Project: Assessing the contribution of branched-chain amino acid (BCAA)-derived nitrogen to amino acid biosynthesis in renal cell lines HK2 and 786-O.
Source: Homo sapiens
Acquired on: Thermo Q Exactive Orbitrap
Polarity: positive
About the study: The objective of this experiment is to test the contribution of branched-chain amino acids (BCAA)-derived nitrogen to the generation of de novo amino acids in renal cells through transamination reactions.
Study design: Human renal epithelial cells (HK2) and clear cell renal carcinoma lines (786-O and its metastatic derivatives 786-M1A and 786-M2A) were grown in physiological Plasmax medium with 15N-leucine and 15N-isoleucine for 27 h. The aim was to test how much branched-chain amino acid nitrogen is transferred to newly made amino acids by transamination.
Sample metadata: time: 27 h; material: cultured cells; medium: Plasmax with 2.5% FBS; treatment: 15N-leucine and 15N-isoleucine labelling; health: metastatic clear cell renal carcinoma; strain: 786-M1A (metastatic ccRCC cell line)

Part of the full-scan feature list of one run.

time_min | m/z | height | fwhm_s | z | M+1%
1.54 | 272.185 | 5.7e5 | 8 | - | -
1.54 | 255.158 | 5.5e5 | 6 | - | -
1.54 | 634.405 | 4.7e5 | 8 | - | -
1.54 | 591.343 | 4.7e5 | 12 | 2 | 69
1.54 | 446.273 | 4.5e5 | 9 | - | -
1.54 | 413.251 | 4.4e5 | 9 | - | -
1.54 | 648.420 | 4.4e5 | 9 | - | -
1.54 | 635.370 | 4.3e5 | 10 | 2 | 55
1.54 | 598.352 | 4.2e5 | 9 | - | -
1.54 | 277.179 | 4.1e5 | 10 | - | -
1.54 | 323.184 | 3.8e5 | 10 | - | -
1.54 | 622.406 | 3.7e5 | 9 | - | -
1.54 | 294.205 | 3.5e5 | 12 | - | -
1.54 | 725.555 | 3.4e5 | 14 | - | -
1.54 | 554.327 | 3.1e5 | 8 | - | -
1.54 | 679.395 | 3.0e5 | 6 | - | -
1.54 | 193.100 | 3.0e5 | 17 | - | -
1.54 | 382.279 | 2.9e5 | 8 | - | -
1.54 | 322.258 | 2.8e5 | 8 | - | -
1.54 | 620.365 | 2.6e5 | 6 | - | -
1.54 | 221.117 | 2.5e5 | 9 | - | -
1.54 | 528.270 | 2.2e5 | 8 | - | -
1.54 | 294.227 | 2.1e5 | 5 | - | -
1.56 | 419.239 | 1.1e6 | 22 | 1 | 27
1.56 | 345.184 | 1.1e6 | 19 | 1 | 26
1.56 | 550.348 | 1.0e6 | 10 | 1 | 25
1.56 | 285.132 | 1.0e6 | 13 | - | -
1.56 | 329.152 | 8.4e5 | 17 | 1 | 34
1.56 | 526.291 | 8.3e5 | 10 | 1 | 32
1.56 | 429.248 | 7.7e5 | 8 | - | -
1.56 | 267.122 | 7.4e5 | 14 | - | -
1.56 | 159.065 | 6.1e5 | 8 | - | -
1.56 | 547.318 | 5.9e5 | 13 | 2 | 60
1.56 | 696.436 | 5.8e5 | 9 | - | -
1.56 | 343.168 | 5.7e5 | 19 | - | -
1.56 | 236.112 | 5.4e5 | 8 | - | -
1.56 | 613.357 | 5.4e5 | 10 | 2 | 62
1.56 | 259.168 | 5.2e5 | 10 | - | -
1.56 | 395.241 | 5.1e5 | 10 | - | -
1.56 | 209.153 | 4.8e5 | 10 | - | -
1.56 | 569.330 | 4.7e5 | 10 | 2 | 83
1.56 | 508.302 | 4.6e5 | 10 | - | -
1.56 | 572.332 | 4.3e5 | 9 | - | -
1.56 | 431.093 | 4.2e5 | 12 | - | -
1.56 | 443.271 | 4.1e5 | 9 | - | -
1.56 | 117.069 | 3.7e5 | 27 | - | -
1.56 | 386.201 | 3.6e5 | 13 | - | -
1.56 | 524.333 | 3.4e5 | 9 | - | -
1.56 | 435.234 | 3.4e5 | 13 | - | -
1.56 | 504.300 | 3.0e5 | 9 | - | -
1.56 | 740.461 | 3.0e5 | 5 | - | -
1.56 | 335.163 | 2.7e5 | 6 | - | -
1.56 | 576.320 | 2.7e5 | 10 | - | -
1.56 | 496.419 | 2.6e5 | 16 | - | -
1.56 | 415.319 | 2.6e5 | 19 | - | -
1.56 | 510.282 | 2.5e5 | 8 | - | -
1.56 | 596.333 | 2.2e5 | 5 | - | -
1.56 | 343.132 | 2.2e5 | 10 | - | -
1.56 | 336.201 | 2.0e5 | 8 | - | -
1.56 | 466.273 | 2.0e5 | 8 | - | -
1.56 | 105.070 | 1.9e5 | 23 | - | -
1.56 | 327.173 | 1.6e5 | 17 | - | -
1.58 | 736.429 | 1.1e6 | 9 | 1 | 39
1.58 | 239.127 | 1.1e6 | 9 | - | -
1.58 | 98.984 | 8.9e5 | 53 | - | -
1.58 | 377.232 | 7.7e5 | 9 | 2 | 31
1.58 | 399.245 | 7.2e5 | 9 | - | -
1.58 | 416.248 | 6.6e5 | 8 | - | -
1.58 | 421.258 | 6.5e5 | 10 | 2 | 39
1.58 | 500.269 | 5.6e5 | 6 | - | -
1.58 | 235.153 | 5.4e5 | 8 | - | -
1.58 | 522.318 | 5.4e5 | 10 | - | -
1.58 | 528.307 | 5.0e5 | 9 | - | -
1.58 | 481.279 | 4.8e5 | 9 | - | -
1.58 | 101.059 | 4.2e5 | 10 | - | -
1.58 | 155.046 | 4.1e5 | 6 | - | -
1.58 | 456.242 | 4.0e5 | 6 | - | -
1.58 | 662.357 | 4.0e5 | 10 | - | -
1.58 | 412.216 | 3.6e5 | 8 | - | -
1.58 | 488.269 | 3.5e5 | 13 | - | -
1.58 | 225.148 | 3.5e5 | 6 | - | -
1.58 | 460.273 | 3.5e5 | 9 | - | -
1.58 | 355.219 | 3.5e5 | 6 | - | -
1.58 | 204.105 | 3.3e5 | 9 | - | -
1.58 | 706.383 | 3.1e5 | 9 | - | -
1.58 | 118.065 | 3.0e5 | 25 | - | -
1.58 | 588.320 | 2.9e5 | 8 | - | -
1.58 | 379.247 | 2.8e5 | 9 | - | -
1.58 | 249.184 | 2.8e5 | 19 | - | -
1.58 | 451.229 | 2.7e5 | 15 | - | -
1.58 | 105.033 | 2.6e5 | 9 | - | -
1.58 | 466.255 | 2.5e5 | 9 | - | -
1.58 | 228.195 | 2.2e5 | 8 | - | -
1.60 | 496.302 | 1.1e6 | 12 | 2 | 50
1.60 | 372.221 | 1.1e6 | 8 | - | -
1.60 | 207.158 | 1.1e6 | 8 | - | -
1.60 | 508.374 | 1.0e6 | 12 | 1 | 30
1.60 | 652.409 | 8.4e5 | 9 | - | -
1.60 | 503.293 | 8.2e5 | 10 | 2 | 35
1.60 | 452.276 | 7.4e5 | 10 | 2 | 46
1.60 | 480.307 | 7.4e5 | 8 | - | -
1.60 | 525.305 | 5.9e5 | 10 | 2 | 46
1.60 | 192.138 | 5.9e5 | 10 | - | -
1.60 | 459.266 | 5.2e5 | 10 | 2 | 53
1.60 | 506.359 | 4.6e5 | 9 | - | -
1.60 | 399.324 | 3.9e5 | 18 | - | -
1.60 | 438.296 | 3.0e5 | 8 | - | -
1.60 | 510.300 | 2.9e5 | 10 | - | -
1.60 | 221.138 | 2.9e5 | 9 | - | -
1.60 | 224.185 | 2.8e5 | 8 | - | -
1.60 | 427.388 | 2.4e5 | 8 | - | -
1.60 | 474.253 | 2.3e5 | 13 | - | -
1.60 | 568.338 | 2.3e5 | 5 | - | -
1.63 | 474.290 | 8.7e5 | 9 | 2 | 57
1.63 | 358.221 | 7.6e5 | 12 | - | -
1.63 | 172.133 | 7.4e5 | 9 | - | -
1.63 | 299.109 | 7.1e5 | 6 | - | -
1.63 | 574.305 | 6.3e5 | 9 | - | -
1.63 | 436.354 | 6.0e5 | 10 | - | -
1.63 | 618.331 | 5.2e5 | 10 | - | -
1.63 | 226.179 | 4.5e5 | 9 | - | -
1.63 | 432.322 | 4.4e5 | 6 | 1 | 36
1.63 | 544.336 | 4.3e5 | 10 | - | -
1.63 | 342.175 | 3.9e5 | 12 | - | -
1.63 | 398.325 | 3.9e5 | 9 | - | -
1.63 | 244.190 | 3.9e5 | 6 | - | -
1.63 | 534.310 | 3.8e5 | 13 | - | -
1.63 | 399.357 | 3.6e5 | 9 | - | -
1.63 | 368.190 | 3.6e5 | 6 | - | -
1.63 | 437.253 | 3.5e5 | 6 | - | -
1.63 | 426.356 | 3.5e5 | 9 | - | -
1.63 | 546.353 | 3.2e5 | 8 | - | -
1.63 | 363.176 | 2.9e5 | 14 | - | -
1.63 | 415.240 | 2.7e5 | 7 | - | -
1.65 | 311.178 | 9.5e5 | 34 | - | -
1.65 | 408.322 | 8.9e5 | 9 | - | -
1.65 | 494.323 | 7.4e5 | 8 | 1 | 34
1.65 | 490.284 | 6.1e5 | 13 | - | -
1.65 | 430.263 | 5.7e5 | 9 | - | -
1.65 | 452.311 | 5.2e5 | 7 | - | -
1.65 | 167.106 | 3.6e5 | 17 | - | -
1.65 | 408.250 | 2.9e5 | 8 | - | -
1.65 | 325.157 | 2.9e5 | 21 | - | -
1.65 | 482.322 | 2.8e5 | 9 | - | -
1.65 | 149.059 | 2.3e5 | 6 | - | -
1.67 | 247.110 | 8.0e5 | 6 | - | -
1.67 | 371.325 | 7.9e5 | 8 | - | -
1.67 | 491.359 | 7.9e5 | 8 | 1 | 29
1.67 | 179.127 | 6.8e5 | 6 | - | -
1.67 | 493.375 | 4.3e5 | 7 | - | -
1.67 | 371.226 | 3.3e5 | 5 | - | -
1.67 | 370.294 | 3.1e5 | 6 | - | -
1.67 | 223.117 | 3.1e5 | 6 | - | -
1.67 | 167.154 | 3.0e5 | 14 | - | -
1.67 | 117.091 | 2.3e5 | 10 | - | -
1.67 | 171.101 | 1.6e5 | 18 | - | -
1.69 | 193.143 | 1.1e6 | 6 | - | -
1.69 | 327.200 | 9.2e5 | 6 | - | -
1.69 | 210.169 | 3.4e5 | 6 | - | -
1.69 | 578.336 | 3.1e5 | 12 | - | -
1.69 | 622.362 | 2.9e5 | 8 | - | -
1.69 | 666.388 | 2.7e5 | 8 | - | -
1.69 | 155.106 | 2.3e5 | 10 | - | -
1.69 | 109.101 | 2.0e5 | 18 | - | -
1.71 | 446.258 | 1.0e6 | 12 | - | -
1.71 | 416.211 | 9.6e5 | 8 | - | -
1.71 | 442.227 | 8.1e5 | 9 | - | -
1.71 | 486.253 | 7.5e5 | 9 | - | -
1.71 | 367.195 | 5.9e5 | 6 | - | -
1.71 | 416.336 | 5.8e5 | 6 | - | -
1.71 | 165.112 | 5.4e5 | 7 | - | -
1.71 | 460.237 | 5.3e5 | 10 | - | -
1.71 | 365.276 | 4.9e5 | 7 | - | -
1.71 | 298.149 | 4.1e5 | 10 | - | -
1.71 | 180.101 | 4.0e5 | 14 | - | -
1.71 | 183.101 | 3.2e5 | 13 | - | -
1.71 | 592.315 | 2.8e5 | 9 | - | -
1.71 | 414.320 | 2.2e5 | 6 | - | -
1.71 | 341.179 | 2.2e5 | 8 | - | -
1.71 | 386.164 | 2.1e5 | 5 | - | -
1.71 | 257.148 | 2.0e5 | 18 | - | -
1.73 | 372.185 | 1.2e6 | 7 | - | -
1.73 | 323.169 | 1.0e6 | 5 | - | -
1.73 | 279.143 | 9.5e5 | 6 | - | -
1.73 | 297.153 | 8.6e5 | 8 | - | -
1.73 | 235.117 | 8.4e5 | 6 | - | -
1.73 | 284.133 | 8.4e5 | 6 | - | -
1.73 | 159.047 | 7.4e5 | 5 | - | -
1.73 | 398.201 | 6.7e5 | 7 | - | -
1.73 | 296.169 | 5.9e5 | 5 | - | -
1.73 | 229.154 | 5.4e5 | 5 | - | -
1.73 | 133.085 | 5.0e5 | 6 | - | -
1.73 | 354.174 | 4.8e5 | 5 | - | -
1.73 | 170.117 | 4.7e5 | 5 | - | -
1.73 | 116.052 | 4.6e5 | 5 | - | -
1.73 | 504.263 | 4.5e5 | 14 | - | -
1.73 | 548.289 | 4.1e5 | 8 | - | -
1.73 | 288.289 | 3.8e5 | 22 | - | -
1.73 | 374.237 | 3.5e5 | 7 | - | -
1.73 | 269.158 | 3.3e5 | 6 | - | -
1.73 | 330.211 | 3.3e5 | 6 | - | -
1.73 | 388.216 | 3.2e5 | 5 | - | -
1.73 | 212.148 | 3.2e5 | 5 | - | -
1.73 | 444.243 | 3.2e5 | 8 | - | -
1.73 | 319.135 | 3.1e5 | 5 | - | -
1.73 | 103.039 | 3.0e5 | 6 | - | -
1.73 | 306.180 | 2.9e5 | 8 | - | -
1.73 | 177.112 | 2.6e5 | 8 | - | -
1.73 | 228.122 | 2.6e5 | 6 | - | -
1.73 | 400.217 | 2.5e5 | 5 | - | -
1.73 | 388.304 | 2.4e5 | 5 | - | -
1.73 | 286.185 | 2.3e5 | 9 | - | -
1.73 | 153.090 | 2.3e5 | 14 | - | -
1.73 | 89.059 | 2.2e5 | 11 | - | -
1.73 | 188.127 | 2.2e5 | 8 | - | -
1.73 | 240.170 | 1.9e5 | 18 | - | -
1.73 | 146.117 | 1.7e5 | 13 | - | -
1.75 | 226.128 | 1.0e6 | 5 | - | -
1.75 | 145.031 | 9.5e5 | 5 | - | -
1.75 | 167.086 | 8.3e5 | 8 | - | -
1.75 | 229.060 | 7.6e5 | 6 | - | -
1.75 | 192.068 | 6.9e5 | 6 | - | -
1.75 | 231.083 | 5.4e5 | 6 | - | -
1.75 | 261.130 | 5.0e5 | 5 | - | -
1.75 | 275.109 | 4.7e5 | 5 | - | -
1.75 | 130.086 | 4.3e5 | 65 | - | -
1.75 | 247.166 | 4.2e5 | 8 | - | -
1.75 | 203.048 | 3.5e5 | 5 | - | -
1.75 | 144.065 | 3.3e5 | 5 | - | -
1.75 | 260.185 | 3.3e5 | 8 | - | -
1.75 | 174.112 | 3.2e5 | 10 | - | -
1.75 | 196.096 | 2.5e5 | 10 | - | -
1.75 | 333.114 | 2.4e5 | 5 | - | -
1.75 | 163.096 | 2.3e5 | 6 | - | -
1.75 | 198.112 | 1.9e5 | 6 | - | -
1.75 | 356.190 | 1.8e5 | 5 | - | -
1.75 | 156.101 | 1.7e5 | 10 | - | -
1.75 | 301.125 | 1.7e5 | 8 | - | -
1.75 | 254.157 | 1.5e5 | 34 | - | -
1.78 | 109.058 | 9.7e5 | 8 | - | -
1.78 | 398.340 | 8.0e5 | 32 | 1 | 29
1.78 | 267.144 | 4.3e5 | 9 | - | -
1.78 | 172.096 | 4.3e5 | 9 | - | -
1.78 | 225.133 | 3.4e5 | 6 | - | -
1.78 | 304.211 | 2.3e5 | 8 | - | -
1.78 | 242.117 | 1.9e5 | 6 | - | -
1.78 | 248.104 | 1.7e5 | 6 | - | -
1.78 | 458.221 | 1.6e5 | 10 | - | -
1.80 | 86.060 | 8.1e5 | 21 | - | -
1.80 | 193.094 | 4.7e5 | 16 | - | -
1.80 | 355.062 | 3.9e5 | 6 | - | -
1.80 | 271.073 | 3.8e5 | 8 | - | -
1.80 | 454.291 | 3.6e5 | 44 | - | -
1.80 | 158.081 | 3.1e5 | 16 | - | -
1.80 | 128.070 | 3.0e5 | 16 | - | -
1.80 | 176.037 | 2.9e5 | 8 | - | -
1.80 | 123.040 | 2.8e5 | 21 | - | -
1.80 | 236.112 | 2.6e5 | 17 | - | -
1.80 | 125.107 | 2.3e5 | 31 | - | -
1.80 | 160.096 | 2.0e5 | 10 | - | -
1.80 | 232.040 | 1.9e5 | 17 | - | -
1.80 | 142.086 | 1.8e5 | 14 | - | -
1.80 | 186.112 | 1.7e5 | 21 | - | -
1.80 | 252.143 | 1.5e5 | 8 | - | -
1.80 | 127.086 | 1.5e5 | 18 | - | -
1.80 | 226.106 | 1.5e5 | 14 | - | -
1.80 | 147.080 | 1.4e5 | 16 | - | -
1.82 | 194.117 | 6.6e5 | 18 | - | -
1.82 | 97.991 | 5.5e5 | 22 | - | -
1.82 | 180.044 | 3.9e5 | 26 | - | -
1.82 | 125.071 | 3.1e5 | 15 | - | -
1.82 | 461.209 | 2.3e5 | 5 | - | -
1.82 | 112.069 | 1.2e5 | 27 | - | -
1.82 | 151.111 | 1.2e5 | 26 | - | -
1.84 | 184.096 | 6.1e5 | 10 | - | -
1.84 | 453.186 | 5.9e5 | 9 | 1 | 19
1.84 | 146.026 | 5.6e5 | 9 | - | -
1.84 | 324.090 | 5.0e5 | 8 | - | -
1.84 | 258.073 | 4.6e5 | 8 | - | -
1.84 | 221.115 | 3.3e5 | 8 | - | -
1.84 | 305.123 | 3.2e5 | 8 | - | -
1.84 | 367.335 | 2.0e5 | 21 | - | -
1.84 | 323.094 | 1.8e5 | 5 | - | -
1.84 | 415.271 | 1.5e5 | 17 | - | -
1.84 | 236.148 | 1.2e5 | 14 | - | -
1.84 | 112.120 | 1.2e5 | 24 | - | -
1.84 | 145.097 | 1.2e5 | 23 | - | -
1.86 | 244.153 | 5.2e5 | 9 | - | -
1.86 | 245.094 | 4.6e5 | 8 | - | -
1.86 | 244.117 | 2.3e5 | 18 | - | -
1.86 | 212.063 | 2.1e5 | 8 | - | -
1.86 | 212.086 | 2.1e5 | 18 | - | -
1.86 | 198.087 | 1.8e5 | 9 | - | -
1.86 | 122.081 | 1.7e5 | 30 | - | -
1.86 | 371.357 | 1.6e5 | 14 | - | -
1.86 | 443.321 | 1.6e5 | 16 | - | -
1.86 | 115.123 | 1.6e5 | 36 | - | -
1.86 | 102.074 | 1.4e5 | 14 | - | -
1.86 | 158.173 | 1.1e5 | 22 | - | -
1.86 | 215.125 | 1.0e5 | 9 | - | -
1.86 | 306.245 | 9.7e4 | 10 | - | -
1.86 | 325.121 | 9.4e4 | 16 | - | -
1.86 | 205.085 | 8.8e4 | 22 | - | -
1.86 | 115.075 | 8.6e4 | 8 | - | -
1.88 | 129.138 | 3.4e5 | 18 | - | -
1.88 | 202.921 | 2.8e5 | 22 | - | -
1.88 | 213.093 | 2.4e5 | 19 | - | -
1.88 | 315.158 | 2.3e5 | 17 | - | -
1.88 | 165.075 | 1.8e5 | 10 | - | -
1.88 | 106.086 | 1.8e5 | 25 | - | -
1.88 | 274.164 | 1.6e5 | 10 | - | -
1.88 | 435.212 | 1.6e5 | 18 | - | -
1.88 | 217.069 | 1.3e5 | 17 | - | -
1.88 | 103.086 | 1.3e5 | 18 | - | -
1.88 | 112.112 | 1.2e5 | 18 | - | -
1.88 | 91.054 | 1.2e5 | 19 | - | -
1.88 | 427.153 | 1.1e5 | 10 | - | -
1.90 | 275.102 | 2.9e5 | 24 | - | -
1.90 | 276.179 | 2.9e5 | 9 | - | -
1.90 | 164.066 | 2.6e5 | 25 | - | -
1.90 | 309.202 | 2.5e5 | 17 | - | -
1.90 | 344.033 | 2.3e5 | 60 | - | -
1.90 | 182.102 | 2.2e5 | 9 | - | -
1.90 | 187.057 | 2.0e5 | 9 | - | -
1.90 | 174.992 | 1.7e5 | 48 | - | -
1.90 | 108.080 | 1.7e5 | 64 | - | -
1.90 | 345.086 | 1.2e5 | 8 | - | -
1.90 | 322.153 | 1.2e5 | 9 | - | -
1.90 | 128.143 | 1.0e5 | 40 | - | -
1.90 | 172.109 | 1.0e5 | 10 | - | -
1.90 | 95.060 | 9.7e4 | 46 | - | -
1.90 | 100.039 | 9.4e4 | 12 | - | -
1.90 | 127.111 | 8.9e4 | 13 | - | -
1.90 | 129.077 | 8.6e4 | 9 | - | -
1.92 | 157.169 | 8.2e5 | 38 | - | -
1.92 | 429.238 | 2.5e5 | 32 | - | -
1.92 | 445.163 | 2.5e5 | 18 | - | -
1.92 | 139.050 | 2.3e5 | 16 | - | -
1.92 | 191.048 | 2.2e5 | 9 | - | -
1.92 | 275.135 | 2.1e5 | 27 | - | -
1.92 | 90.091 | 2.1e5 | 41 | - | -
1.92 | 155.046 | 1.4e5 | 16 | - | -
1.92 | 189.073 | 9.7e4 | 13 | - | -
1.92 | 435.234 | 8.9e4 | 13 | - | -
1.95 | 98.984 | 6.7e5 | 9 | - | -
1.95 | 101.107 | 1.8e5 | 35 | - | -
1.95 | 268.892 | 1.7e5 | 21 | - | -
1.95 | 147.162 | 1.4e5 | 16 | - | -
1.95 | 137.983 | 1.0e5 | 22 | - | -
1.95 | 462.145 | 9.7e4 | 57 | - | -
1.95 | 112.087 | 8.9e4 | 9 | - | -
1.97 | 280.262 | 1.4e5 | 28 | - | -
1.97 | 203.222 | 1.2e5 | 16 | - | -
1.97 | 141.090 | 1.1e5 | 26 | - | -
1.97 | 306.253 | 1.1e5 | 46 | - | -
1.97 | 254.993 | 9.8e4 | 46 | - | -
1.97 | 348.027 | 8.8e4 | 17 | - | -
1.97 | 186.131 | 8.5e4 | 14 | - | -
1.99 | 253.154 | 7.4e5 | 44 | - | -
1.99 | 346.030 | 2.4e5 | 57 | - | -
1.99 | 101.115 | 1.7e5 | 33 | - | -
1.99 | 153.090 | 1.1e5 | 21 | - | -
1.99 | 383.329 | 1.0e5 | 17 | - | -
1.99 | 350.986 | 1.0e5 | 29 | - | -
1.99 | 215.163 | 9.7e4 | 38 | - | -
1.99 | 564.357 | 8.4e4 | 20 | - | -
2.01 | 151.096 | 7.0e5 | 32 | - | -
2.01 | 98.984 | 6.3e5 | 23 | - | -
2.01 | 273.090 | 3.0e5 | 28 | - | -
2.01 | 168.122 | 2.1e5 | 27 | - | -
2.01 | 219.112 | 2.1e5 | 26 | - | -
2.01 | 208.133 | 1.7e5 | 33 | - | -
2.01 | 212.127 | 1.4e5 | 22 | - | -
2.01 | 152.106 | 1.2e5 | 23 | - | -
2.01 | 203.955 | 1.0e5 | 10 | - | -
2.01 | 122.090 | 1.0e5 | 15 | - | -
2.01 | 202.086 | 1.0e5 | 14 | - | -
2.01 | 155.070 | 9.9e4 | 15 | - | -
2.01 | 530.284 | 9.0e4 | 17 | - | -
2.04 | 298.273 | 4.0e5 | 35 | 1 | 25
2.04 | 234.133 | 1.8e5 | 60 | - | -
2.04 | 94.065 | 1.3e5 | 57 | - | -
2.04 | 196.125 | 1.2e5 | 18 | - | -
2.04 | 322.270 | 1.1e5 | 22 | - | -
2.04 | 232.111 | 8.4e4 | 10 | - | -
2.06 | 282.278 | 3.1e5 | 32 | - | -
2.06 | 115.094 | 2.9e5 | 46 | - | -
2.06 | 298.346 | 1.2e5 | 20 | - | -
2.08 | 86.096 | 1.8e5 | 22 | - | -
2.10 | 326.377 | 1.1e6 | 22 | - | -
2.10 | 608.385 | 9.1e4 | 9 | - | -
2.10 | 148.111 | 8.4e4 | 23 | - | -
2.12 | 185.105 | 9.2e4 | 5 | - | -
2.14 | 168.945 | 2.3e5 | 47 | - | -
2.14 | 181.107 | 1.0e5 | 10 | - | -
2.14 | 271.074 | 1.0e5 | 19 | - | -
2.16 | 298.096 | 6.2e5 | 13 | - | -
2.16 | 327.380 | 3.1e5 | 19 | - | -
2.16 | 274.909 | 2.3e5 | 42 | - | -
2.16 | 299.092 | 1.6e5 | 10 | - | -
